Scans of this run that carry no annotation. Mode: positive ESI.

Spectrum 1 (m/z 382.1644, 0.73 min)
84.961 | 10
138.021 | 9
143.082 | 4
156.031 | 24
174.043 | 7
184.028 | 78
185.032 | 8
202.039 | 100
203.043 | 10
220.049 | 42
274.149 | 4
283.097 | 18
301.107 | 5

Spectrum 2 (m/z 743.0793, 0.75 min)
122.060 | 11
622.034 | 4
644.010 | 100
645.020 | 12
646.021 | 3
705.979 | 4

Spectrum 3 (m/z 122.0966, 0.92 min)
77.039 | 42
79.054 | 35
80.058 | 7
95.050 | 22
103.055 | 81
104.060 | 9
105.045 | 22
105.070 | 100
106.052 | 3
106.074 | 9

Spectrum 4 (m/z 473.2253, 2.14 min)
116.070 | 19
195.076 | 56
196.086 | 8
213.088 | 9
223.071 | 100
224.074 | 10
232.148 | 8
241.085 | 6
294.146 | 14
322.138 | 5

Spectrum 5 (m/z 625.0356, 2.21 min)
393.971 | 3
455.988 | 2
475.996 | 2
477.990 | 4
540.006 | 11
541.009 | 2
558.017 | 4
622.029 | 100
623.032 | 18

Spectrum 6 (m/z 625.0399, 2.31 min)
393.971 | 2
455.990 | 2
475.997 | 2
477.989 | 4
540.007 | 11
558.016 | 4
622.029 | 100
623.032 | 19

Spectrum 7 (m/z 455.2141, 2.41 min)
116.070 | 12
166.050 | 3
195.077 | 46
196.076 | 4
213.086 | 3
223.072 | 100
224.074 | 14
232.144 | 5
294.144 | 11
322.140 | 6

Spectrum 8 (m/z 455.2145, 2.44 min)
116.070 | 12
120.045 | 3
122.060 | 3
133.077 | 3
161.073 | 2
167.083 | 3
179.084 | 2
195.077 | 69
196.080 | 11
213.088 | 4
223.071 | 100
224.075 | 12
232.143 | 4
294.147 | 6
322.141 | 6

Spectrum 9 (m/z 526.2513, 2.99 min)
72.080 | 7
116.075 | 11
136.077 | 6
230.132 | 6
237.086 | 16
248.102 | 11
266.115 | 62
267.116 | 8
276.094 | 6
294.109 | 100
295.111 | 15
314.172 | 11
347.170 | 6
365.181 | 41
366.184 | 11
393.177 | 15
394.177 | 7
508.240 | 13

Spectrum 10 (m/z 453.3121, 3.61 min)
384.254 | 100
385.259 | 23
386.260 | 4
453.312 | 38

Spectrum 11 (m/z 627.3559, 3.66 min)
70.066 | 5
116.071 | 10
166.062 | 9
230.112 | 7
235.119 | 16
423.201 | 8
477.988 | 5
485.285 | 5
533.314 | 6
533.808 | 9
542.011 | 6
560.022 | 8
585.375 | 6
609.345 | 6
623.033 | 8
624.033 | 100
625.036 | 31

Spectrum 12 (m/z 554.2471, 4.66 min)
148.004 | 3
518.217 | 4
519.232 | 3
533.374 | 2
536.237 | 10
537.237 | 3
552.356 | 2
554.245 | 100

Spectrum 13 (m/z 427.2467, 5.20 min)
133.104 | 5
427.244 | 100

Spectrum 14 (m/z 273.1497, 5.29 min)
88.077 | 48
97.993 | 12
102.094 | 13
106.087 | 66
109.100 | 10
203.034 | 10
230.244 | 20
243.047 | 16
256.263 | 100

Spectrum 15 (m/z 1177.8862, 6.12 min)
339.269 | 6
357.280 | 100
358.283 | 27
359.286 | 3
375.290 | 19
376.293 | 5
393.300 | 2
767.583 | 3
785.593 | 15
786.596 | 8
787.600 | 2

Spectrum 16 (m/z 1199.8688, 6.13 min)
413.267 | 21
414.271 | 6
415.283 | 100
416.286 | 26
417.289 | 4
433.293 | 14
434.297 | 4
807.575 | 18
808.578 | 10
809.583 | 3

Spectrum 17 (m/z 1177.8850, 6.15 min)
339.269 | 6
355.264 | 7
356.268 | 2
357.279 | 100
358.283 | 29
359.286 | 4
373.274 | 11
374.278 | 4
375.290 | 16
376.293 | 5
783.576 | 5
784.581 | 4
785.592 | 9
786.596 | 4

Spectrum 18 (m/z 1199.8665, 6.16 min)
413.267 | 100
414.270 | 34
415.282 | 31
416.285 | 8
433.294 | 4
807.573 | 5
808.578 | 3

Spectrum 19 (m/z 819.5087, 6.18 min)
429.232 | 59
430.243 | 17
435.248 | 6
447.242 | 97
448.244 | 19
449.248 | 6
465.256 | 23
466.255 | 14
819.508 | 100

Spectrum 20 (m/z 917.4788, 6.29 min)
790.014 | 21
917.489 | 100

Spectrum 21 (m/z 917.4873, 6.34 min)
917.487 | 100

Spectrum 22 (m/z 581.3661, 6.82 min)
581.211 | 2
581.368 | 100

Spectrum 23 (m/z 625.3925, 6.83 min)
393.971 | 2
475.993 | 2
477.991 | 4
540.006 | 11
541.008 | 3
558.016 | 4
622.029 | 100
623.032 | 24
625.393 | 8

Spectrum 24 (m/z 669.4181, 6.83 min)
622.026 | 14
623.027 | 4
669.420 | 100

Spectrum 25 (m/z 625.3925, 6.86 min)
393.969 | 3
415.974 | 2
455.989 | 2
475.992 | 3
477.990 | 4
540.005 | 11
541.008 | 2
558.019 | 4
622.029 | 100
623.032 | 27

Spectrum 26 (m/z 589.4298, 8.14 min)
310.313 | 13
589.430 | 100

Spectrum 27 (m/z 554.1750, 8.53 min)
199.133 | 20
207.035 | 13
223.064 | 55
225.043 | 34
227.040 | 8
266.998 | 13
281.053 | 23
285.009 | 24
299.062 | 65
300.063 | 8
311.292 | 25
355.071 | 71
356.072 | 33
357.070 | 16
371.101 | 9
550.628 | 47
551.633 | 100
552.632 | 37

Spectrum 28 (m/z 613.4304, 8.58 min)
255.232 | 13
283.260 | 20
311.291 | 9
533.223 | 7
611.569 | 5
613.430 | 100

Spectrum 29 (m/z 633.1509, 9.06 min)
223.062 | 3
225.062 | 3
227.040 | 2
281.055 | 2
283.263 | 3
285.010 | 3
286.013 | 1
287.007 | 4
299.064 | 2
301.060 | 2
311.294 | 2
355.071 | 4
356.065 | 2
357.069 | 7
358.065 | 2
359.034 | 1
373.106 | 2
633.150 | 100

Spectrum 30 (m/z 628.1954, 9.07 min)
223.064 | 49
224.067 | 12
225.043 | 17
266.999 | 14
281.052 | 12
285.010 | 33
286.009 | 11
299.062 | 40
300.063 | 13
301.057 | 9
341.021 | 9
355.070 | 100
356.071 | 33
357.067 | 14
359.026 | 17
360.030 | 8
371.100 | 19
372.101 | 8

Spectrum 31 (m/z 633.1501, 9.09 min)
224.067 | 3
282.052 | 3
283.266 | 4
287.008 | 6
300.055 | 3
301.057 | 3
311.290 | 6
355.069 | 5
356.071 | 11
357.066 | 8
358.066 | 6
360.026 | 4
633.150 | 100

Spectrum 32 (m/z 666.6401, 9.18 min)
283.263 | 10
284.815 | 8
309.278 | 8
310.281 | 8
311.293 | 100
312.299 | 20
391.309 | 8
643.588 | 5
664.629 | 9
666.649 | 19

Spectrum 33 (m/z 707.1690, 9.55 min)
223.064 | 2
285.015 | 2
286.006 | 1
299.061 | 3
300.065 | 2
301.059 | 2
355.068 | 4
356.069 | 3
357.067 | 5
358.071 | 2
359.031 | 2
360.031 | 1
361.030 | 1
362.021 | 1
371.100 | 1
373.099 | 2
431.084 | 2
707.168 | 100

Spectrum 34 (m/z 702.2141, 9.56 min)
149.044 | 12
223.063 | 48
224.064 | 11
225.047 | 13
281.051 | 19
285.008 | 17
299.061 | 45
300.063 | 17
341.016 | 16
355.071 | 100
356.071 | 41
357.064 | 19
359.027 | 38
360.030 | 14
371.100 | 30
372.102 | 16
429.089 | 30
430.090 | 10

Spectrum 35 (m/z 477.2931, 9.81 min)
80.948 | 7
91.054 | 4
147.117 | 15
153.003 | 4
251.045 | 4
253.043 | 100
254.046 | 24
271.054 | 7
307.109 | 4
309.105 | 57
310.112 | 8
327.120 | 5
363.178 | 4
365.168 | 33
366.169 | 6
461.266 | 11

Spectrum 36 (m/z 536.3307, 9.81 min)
80.947 | 6
147.117 | 6
253.043 | 36
271.055 | 7
281.293 | 19
282.279 | 94
283.284 | 17
299.303 | 15
309.105 | 100
310.109 | 21
318.792 | 12
327.118 | 8
363.784 | 7
365.166 | 92
366.169 | 33
421.229 | 30
499.273 | 31
500.270 | 6

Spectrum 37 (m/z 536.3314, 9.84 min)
253.042 | 15
254.045 | 5
256.262 | 7
271.050 | 6
281.295 | 24
282.280 | 100
283.284 | 18
299.307 | 16
300.311 | 6
309.106 | 21
318.788 | 8
336.804 | 5
363.180 | 5
365.169 | 17
366.169 | 7
421.227 | 6
497.282 | 5
499.274 | 9

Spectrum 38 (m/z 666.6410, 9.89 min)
283.262 | 8
284.812 | 8
311.296 | 100
312.295 | 23
495.267 | 8
501.305 | 5
664.644 | 12
666.642 | 20

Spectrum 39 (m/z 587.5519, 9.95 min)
184.888 | 4
475.995 | 4
558.013 | 11
585.469 | 24
586.049 | 7
587.552 | 100

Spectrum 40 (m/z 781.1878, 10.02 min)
149.045 | 3
223.064 | 5
225.044 | 3
285.008 | 2
299.061 | 5
301.063 | 4
355.070 | 11
356.069 | 9
357.065 | 12
358.071 | 4
359.031 | 4
360.029 | 3
361.027 | 4
371.103 | 4
372.103 | 3
373.094 | 3
431.095 | 2
781.188 | 100

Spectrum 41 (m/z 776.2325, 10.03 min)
73.047 | 9
167.056 | 10
223.064 | 31
281.051 | 21
285.008 | 13
299.062 | 39
300.067 | 10
341.019 | 18
355.071 | 100
356.071 | 37
357.069 | 10
359.029 | 29
360.031 | 14
371.102 | 35
372.102 | 9
429.091 | 19
430.086 | 10
431.087 | 10

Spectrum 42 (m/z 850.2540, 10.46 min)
223.063 | 30
281.052 | 12
285.011 | 15
297.086 | 8
299.062 | 34
341.018 | 20
355.071 | 100
356.070 | 39
357.067 | 21
359.028 | 32
360.028 | 9
371.102 | 42
372.104 | 18
373.096 | 9
429.089 | 31
430.093 | 12
431.084 | 11
445.120 | 19

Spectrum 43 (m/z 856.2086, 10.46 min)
190.903 | 7
223.061 | 8
286.010 | 7
299.061 | 15
300.063 | 9
301.065 | 9
355.070 | 37
356.073 | 21
357.067 | 33
358.068 | 10
359.067 | 12
361.027 | 14
371.100 | 12
372.094 | 9
373.100 | 14
430.084 | 8
431.083 | 11
856.206 | 100

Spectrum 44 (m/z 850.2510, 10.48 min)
223.064 | 21
281.052 | 12
285.011 | 15
297.083 | 9
299.062 | 31
300.061 | 8
301.058 | 8
341.018 | 13
355.070 | 100
356.071 | 35
357.067 | 17
359.027 | 25
360.028 | 8
371.101 | 35
372.102 | 12
373.093 | 7
429.089 | 25
445.120 | 11

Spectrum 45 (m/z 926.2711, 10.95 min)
223.064 | 22
281.052 | 11
285.012 | 18
297.082 | 10
299.063 | 33
300.063 | 10
341.021 | 11
355.070 | 100
356.070 | 35
357.068 | 20
359.028 | 33
360.030 | 15
371.101 | 43
372.102 | 15
373.099 | 11
429.089 | 35
430.090 | 15
431.085 | 12

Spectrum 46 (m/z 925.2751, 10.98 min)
223.064 | 25
281.049 | 13
285.010 | 14
299.062 | 22
300.067 | 9
341.020 | 13
355.070 | 100
356.072 | 22
357.069 | 20
359.029 | 29
361.027 | 13
371.101 | 27
372.103 | 12
429.093 | 29
430.090 | 14
445.120 | 8
922.009 | 48
923.026 | 11

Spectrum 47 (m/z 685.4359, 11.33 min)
685.284 | 1
685.436 | 100
685.538 | 1

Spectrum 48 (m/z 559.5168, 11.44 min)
557.428 | 6
559.517 | 100

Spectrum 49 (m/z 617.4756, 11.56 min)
291.945 | 4
415.930 | 2
415.981 | 3
475.994 | 4
477.982 | 5
540.002 | 11
558.010 | 3
559.518 | 100
560.520 | 33
561.527 | 6
615.442 | 3
615.578 | 12

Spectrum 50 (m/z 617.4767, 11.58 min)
455.993 | 3
477.985 | 2
540.010 | 11
558.013 | 4
559.517 | 100
560.520 | 26
561.522 | 9
615.577 | 7

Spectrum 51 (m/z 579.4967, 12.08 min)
90.977 | 14
216.924 | 13
284.268 | 5
579.494 | 100

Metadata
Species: Acinonyx jubatus
Instrument: maXis
Treatment: diet transition phase 2
Material: feces
Extract: 50% methanol
Method: C18 UHPLC, maXis Q-TOF, positive mode
Dataset: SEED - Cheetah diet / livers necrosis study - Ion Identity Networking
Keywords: cheetah, liver, diet, food, fecal
